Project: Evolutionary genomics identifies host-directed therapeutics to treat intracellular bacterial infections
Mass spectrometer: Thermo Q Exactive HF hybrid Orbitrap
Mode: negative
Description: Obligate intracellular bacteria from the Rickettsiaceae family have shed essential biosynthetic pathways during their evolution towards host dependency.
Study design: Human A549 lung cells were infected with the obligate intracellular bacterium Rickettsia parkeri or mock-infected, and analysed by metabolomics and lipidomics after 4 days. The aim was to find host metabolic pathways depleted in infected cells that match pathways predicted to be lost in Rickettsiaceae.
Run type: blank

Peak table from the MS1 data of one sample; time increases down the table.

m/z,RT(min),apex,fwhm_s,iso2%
667.064,1.33,7.5e4,5,-
441.204,1.35,1.2e5,4,-
226.189,1.35,6.8e4,3,-
313.239,1.42,9.6e4,4,-
528.274,1.42,2.0e5,3,-
381.232,1.45,1.5e5,4,-
724.975,1.45,9.4e4,4,-
417.211,1.45,9.9e4,6,-
335.190,1.48,8.0e4,4,-
301.793,1.53,7.0e4,7,-
321.211,1.55,2.3e5,4,-
251.202,1.56,8.3e4,6,-
425.258,1.56,7.9e4,4,-
327.254,1.57,2.6e5,3,-
587.407,1.63,3.0e5,3,-
573.391,1.63,2.7e5,2,-
291.007,1.64,8.2e4,4,-
381.009,1.65,6.5e4,27,-
299.202,1.65,7.1e4,3,-
486.342,1.67,1.0e5,3,-
299.006,1.69,6.5e4,13,-
239.202,1.72,2.7e5,4,-
353.270,1.76,2.0e5,3,-
283.110,1.76,1.1e5,3,-
367.358,1.76,6.7e4,12,-
637.505,1.77,7.9e4,6,-
352.213,1.77,7.3e4,7,-
299.259,1.78,2.2e5,4,-
737.398,1.78,2.0e5,4,-
672.387,1.78,1.2e5,3,-
269.249,1.78,1.1e5,6,-
339.290,1.78,1.1e5,4,-
723.383,1.78,8.9e4,3,-
654.541,1.78,7.3e4,7,-
301.787,1.78,1.5e5,5,-
236.105,1.78,1.4e5,4,-
665.537,1.78,1.1e5,5,-
645.365,1.78,8.9e4,4,-
391.304,1.78,8.8e4,5,-
283.255,1.78,8.5e4,4,-
